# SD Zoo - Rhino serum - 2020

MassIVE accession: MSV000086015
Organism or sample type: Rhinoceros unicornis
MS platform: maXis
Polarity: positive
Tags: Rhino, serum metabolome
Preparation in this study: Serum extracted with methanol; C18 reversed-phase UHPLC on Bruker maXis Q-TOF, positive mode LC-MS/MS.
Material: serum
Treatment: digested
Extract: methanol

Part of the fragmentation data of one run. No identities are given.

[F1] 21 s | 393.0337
# mz|Relative intensity
156.981|999
174.991|985
193.002|745
275.007|369
211.011|192
293.014|165
138.970|85
175.995|57
256.995|55
194.005|50

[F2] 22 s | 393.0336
# mz|Relative intensity
156.980|999
174.991|941
193.003|748
275.005|158
293.017|132
157.984|104
211.012|79
176.988|63
110.976|55
175.996|54
128.985|52
138.972|49
235.024|45
144.957|41

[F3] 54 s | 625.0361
# mz|Relative intensity
622.029|999
623.032|186
540.005|115
477.990|48
558.016|42

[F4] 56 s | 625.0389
# mz|Relative intensity
622.029|999
623.031|187
540.007|117
477.991|49

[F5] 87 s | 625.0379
# mz|Relative intensity
622.028|999
623.031|183
540.006|124
477.990|49
558.015|45

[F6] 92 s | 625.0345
# mz|Relative intensity
622.028|999
623.032|186
540.006|119
477.989|51

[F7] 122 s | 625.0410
# mz|Relative intensity
622.029|999
623.032|189
540.007|120
477.989|51

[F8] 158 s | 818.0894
# mz|Relative intensity
197.069|999
644.013|137
198.069|105

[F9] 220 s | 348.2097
# mz|Relative intensity
184.169|999
185.171|195
84.082|106
128.105|97
225.088|53
293.135|45
163.035|43

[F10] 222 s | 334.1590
# mz|Relative intensity
165.048|999
164.040|733
317.130|415
334.159|322
316.147|316
299.123|139
318.135|111
163.032|82
166.048|57
319.131|52

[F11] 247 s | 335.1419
# mz|Relative intensity
165.048|999
164.041|867
335.144|612
317.134|321
163.035|87
166.049|85
318.134|77
167.043|68
290.125|63
132.070|50

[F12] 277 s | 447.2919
# mz|Relative intensity
447.292|999
137.046|107
139.050|68
139.009|44

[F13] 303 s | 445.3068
# mz|Relative intensity
133.076|999
445.306|680
134.079|142
429.295|124
139.050|72
149.135|49
151.113|46
159.113|46

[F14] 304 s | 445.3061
# mz|Relative intensity
133.076|999
445.305|783
134.080|118
139.048|56
429.301|47

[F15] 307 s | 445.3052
# mz|Relative intensity
133.076|999
445.305|317
134.079|94
443.288|66
137.044|46
109.103|43

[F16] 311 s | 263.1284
# mz|Relative intensity
263.128|999
248.106|335
247.098|138
249.110|113
147.078|34
131.061|32
155.035|32
149.072|31
237.100|31

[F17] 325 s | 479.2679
# mz|Relative intensity
165.047|999
133.076|605
479.269|445
459.267|300
379.176|265
441.256|189
307.156|169
166.051|141
359.172|130
423.242|90
380.181|84
287.157|80
381.174|76
137.058|73
341.177|72
477.249|71
442.264|70
134.077|68
193.048|57
125.097|57
309.155|57
460.256|54

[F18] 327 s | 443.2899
# mz|Relative intensity
133.076|999
443.291|583
134.078|68

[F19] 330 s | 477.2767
# mz|Relative intensity
165.048|999
459.271|206
166.048|145
287.163|134
460.270|110
359.181|80
133.075|75
475.258|67
135.119|65
81.072|61
457.249|50

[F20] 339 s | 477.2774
# mz|Relative intensity
165.048|999
475.263|220
459.266|149
211.132|80
166.051|74
193.120|73
167.046|43

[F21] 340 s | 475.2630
# mz|Relative intensity
165.048|999
475.264|561
459.269|169
211.132|141
193.121|89
166.049|58
167.048|57
165.129|55
155.109|51
212.136|47
293.215|47
121.105|45
440.302|44
163.114|43
457.251|43

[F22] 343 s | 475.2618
# mz|Relative intensity
165.047|999
475.260|526
139.111|240
193.123|134
166.051|113
211.134|107
459.271|78
173.119|62
175.118|53
293.216|50
155.105|45
149.096|45
221.087|44
457.255|44
123.083|42

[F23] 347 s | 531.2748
# mz|Relative intensity
119.085|999
133.064|152
120.090|101
437.191|77
135.079|59
263.128|48

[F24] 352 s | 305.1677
# mz|Relative intensity
165.047|999
164.040|963
305.168|413
163.033|85
166.047|83

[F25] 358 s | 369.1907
# mz|Relative intensity
313.138|999
163.031|892
237.108|360
257.075|307
229.075|288
314.138|284
123.044|269
165.045|221
147.119|215
309.120|196
195.089|191
164.040|175
247.935|166
231.111|162
157.051|160

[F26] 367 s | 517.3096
# mz|Relative intensity
205.078|999
164.040|375
517.310|337
206.081|103
165.044|70
207.079|57

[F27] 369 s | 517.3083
# mz|Relative intensity
205.079|999
164.040|395
517.307|274
206.083|171
165.047|80
123.039|49
207.076|45

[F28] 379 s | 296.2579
# mz|Relative intensity
236.237|999
237.238|185
95.087|124
109.100|106
93.072|92
82.064|91
81.072|88
224.239|86
161.129|86
254.252|83
107.087|82
179.066|77
237.110|73
266.284|68
84.959|62
294.210|59
282.277|54
163.076|48
165.123|47

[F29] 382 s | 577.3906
# mz|Relative intensity
577.392|999
575.338|107
575.249|39

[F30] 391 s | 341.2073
# mz|Relative intensity
262.253|999
263.257|260
264.268|139
250.253|103
341.208|50
93.070|47
107.086|44

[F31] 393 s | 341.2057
# mz|Relative intensity
262.252|999
263.257|185
250.250|112
264.266|58
209.078|45
341.202|45
121.101|43
95.086|40

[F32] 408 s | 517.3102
# mz|Relative intensity
205.079|999
164.040|214
515.296|192
517.308|168
206.085|135
499.295|98
165.046|94
500.301|73
139.112|54
123.043|54
237.111|50
135.120|49
163.030|44
189.047|42
151.110|40

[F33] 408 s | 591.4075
# mz|Relative intensity
591.408|999
317.209|130
181.081|90
589.337|52
296.154|49
295.151|45
297.132|41
297.164|37
211.096|37
179.070|36
371.166|35
325.155|33
235.136|33

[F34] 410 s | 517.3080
# mz|Relative intensity
205.079|999
164.038|222
517.313|146
515.294|139
206.082|117
515.359|72
499.301|67
181.085|55
351.184|55
165.047|54
123.043|47

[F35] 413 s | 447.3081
# mz|Relative intensity
255.211|999
273.219|957
165.048|496
161.134|251
256.213|205
274.227|185
147.115|144
173.130|119
202.961|114
159.116|107
447.306|75
163.108|72
220.978|69
419.179|66
135.116|55

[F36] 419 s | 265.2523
# mz|Relative intensity
82.063|999
107.087|448
81.058|421
95.085|347
94.068|308
79.056|293
139.006|243

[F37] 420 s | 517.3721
# mz|Relative intensity
517.369|999
205.078|279
515.299|71
123.041|69
137.057|40
206.088|37
164.043|36
237.109|30
142.024|29
500.303|25
311.148|25
113.061|23
183.975|23
178.039|23

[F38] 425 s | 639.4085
# mz|Relative intensity
639.411|999
343.221|74
123.039|49
163.073|33
237.111|31
293.137|31
341.161|31
339.225|30
311.140|29
319.225|29
223.092|28
295.140|28
376.255|27
337.120|26
235.110|25

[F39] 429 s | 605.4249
# mz|Relative intensity
605.426|999
603.394|40
123.042|38
179.068|36
311.147|34
271.122|32
603.342|30
263.120|28
343.222|28
339.138|27

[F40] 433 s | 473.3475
# mz|Relative intensity
473.344|999
123.080|133
264.269|110
123.042|77
133.103|75
345.230|61
137.102|57
251.123|52
265.276|52
169.091|50

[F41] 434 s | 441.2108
# mz|Relative intensity
340.322|999
283.264|974
341.324|393
300.290|273
284.270|202
385.182|115
102.091|110
123.042|90
339.215|70
439.313|69
123.078|68
255.122|60
123.118|55
137.060|55
85.067|52
311.157|47
384.347|47
177.090|46
221.118|45
259.242|45
193.086|44
251.122|42

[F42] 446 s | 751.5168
# mz|Relative intensity
751.518|999
197.080|46
223.092|28
295.151|27

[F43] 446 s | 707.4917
# mz|Relative intensity
707.496|999
295.152|52
239.088|30
353.167|29

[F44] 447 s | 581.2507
# mz|Relative intensity
581.251|999
579.386|323
340.322|99
578.478|92
123.042|41
123.117|40
251.137|37
323.148|37
267.116|34
179.068|34
283.259|32
578.421|29
163.071|28

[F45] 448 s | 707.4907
# mz|Relative intensity
707.493|999
121.063|34
705.408|27
406.300|25
271.108|24
237.111|23
313.160|22

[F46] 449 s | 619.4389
# mz|Relative intensity
540.007|999
619.439|865
581.249|402
477.988|350
558.016|329
475.992|276
393.972|186
415.975|168
413.977|165
455.986|159
582.253|101
331.954|89
289.942|85
541.006|78
395.967|70
351.957|63
457.985|62
329.958|55
287.948|40

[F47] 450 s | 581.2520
# mz|Relative intensity
581.250|999
579.381|129
340.321|70
579.483|63
237.110|51
123.043|36
293.108|36
137.057|34
209.079|34
295.114|33
295.150|32
391.209|32
578.429|31
283.117|30
578.477|29
311.146|28
193.079|26
421.187|26

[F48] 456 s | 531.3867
# mz|Relative intensity
531.389|999
123.041|135
497.356|41
253.146|40
197.078|39
343.216|33
179.109|31

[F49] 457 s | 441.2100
# mz|Relative intensity
179.069|999
123.040|995
165.049|559
267.120|504
209.083|486
439.231|486
381.187|462
251.122|444
237.106|435
213.044|412
340.330|402
211.096|379
123.079|361
397.281|361
195.099|351
235.133|351

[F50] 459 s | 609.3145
# mz|Relative intensity
297.084|999
279.074|229
298.088|117
137.057|56
609.312|52
293.209|51
223.097|40

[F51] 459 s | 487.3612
# mz|Relative intensity
487.361|999
485.113|200
181.084|50
177.088|35
137.056|34
451.293|33
123.041|30

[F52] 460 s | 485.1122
# mz|Relative intensity
485.110|999
139.073|152
197.081|146
295.155|144
483.226|136
237.110|121
205.085|110
209.077|100
137.058|98
97.066|90
175.031|88
123.045|87
181.085|83

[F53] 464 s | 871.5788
# mz|Relative intensity
871.575|999
369.194|58
203.036|54

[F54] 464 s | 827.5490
# mz|Relative intensity
827.549|999
311.146|59
223.092|51
355.171|47
237.111|44

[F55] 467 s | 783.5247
# mz|Relative intensity
783.522|999
179.071|42
781.518|36

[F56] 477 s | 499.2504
# mz|Relative intensity
123.042|999
499.250|984
255.123|788
237.110|779
195.102|602
239.089|563
441.191|529
223.091|524
251.124|509
253.133|480
151.069|455
295.150|426
69.071|421
221.116|411
121.063|401
125.025|401

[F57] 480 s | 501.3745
# mz|Relative intensity
501.374|999
197.078|70
123.042|69
237.110|50
223.096|43
209.080|40
498.364|36
195.097|34
165.048|30
137.054|29
447.209|27
95.085|26
205.083|25
237.147|25

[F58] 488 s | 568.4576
# mz|Relative intensity
368.352|999
369.356|276
123.042|192
568.453|186
311.293|184
137.056|123
123.115|119
102.090|75
209.077|66
251.127|55
235.132|41

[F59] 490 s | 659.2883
# mz|Relative intensity
659.288|999
209.077|51
255.115|48
181.082|45
193.084|44
197.080|44
207.097|44
657.444|40
223.096|35
237.115|35
251.126|33
277.101|33
639.483|33

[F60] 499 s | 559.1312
# mz|Relative intensity
559.128|999
123.041|69
198.083|58
209.078|55
357.071|55
181.082|46
195.100|46
137.058|45
556.360|42
237.110|41
164.078|37
255.120|35
271.118|34
297.170|33
149.094|32
251.120|32
557.369|31
311.145|29
238.112|29
137.097|28
179.104|28
165.084|27

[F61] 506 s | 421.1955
# mz|Relative intensity
421.197|999
393.199|91
123.040|72
363.199|64
221.119|62
251.122|59
419.292|55
235.130|52
184.886|49
365.135|49
177.088|49

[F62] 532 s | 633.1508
# mz|Relative intensity
633.149|999
137.056|67
181.082|62
239.127|48
255.121|47
631.498|46
237.103|42
251.123|34
355.067|33
179.105|32
164.081|31
357.068|31
193.086|27
303.159|27
109.103|26
179.072|26
237.067|26
329.154|25
311.147|24
573.447|24
291.117|24

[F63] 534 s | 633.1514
# mz|Relative intensity
633.150|999
223.062|52
329.158|38
299.059|29
295.153|28
193.084|26
631.443|26
285.011|26
355.069|25
301.061|24
309.168|22
209.111|21
286.015|21
342.158|21
271.113|20
313.163|20
181.083|20
179.104|19
343.032|19
137.058|18
573.477|18
631.322|17
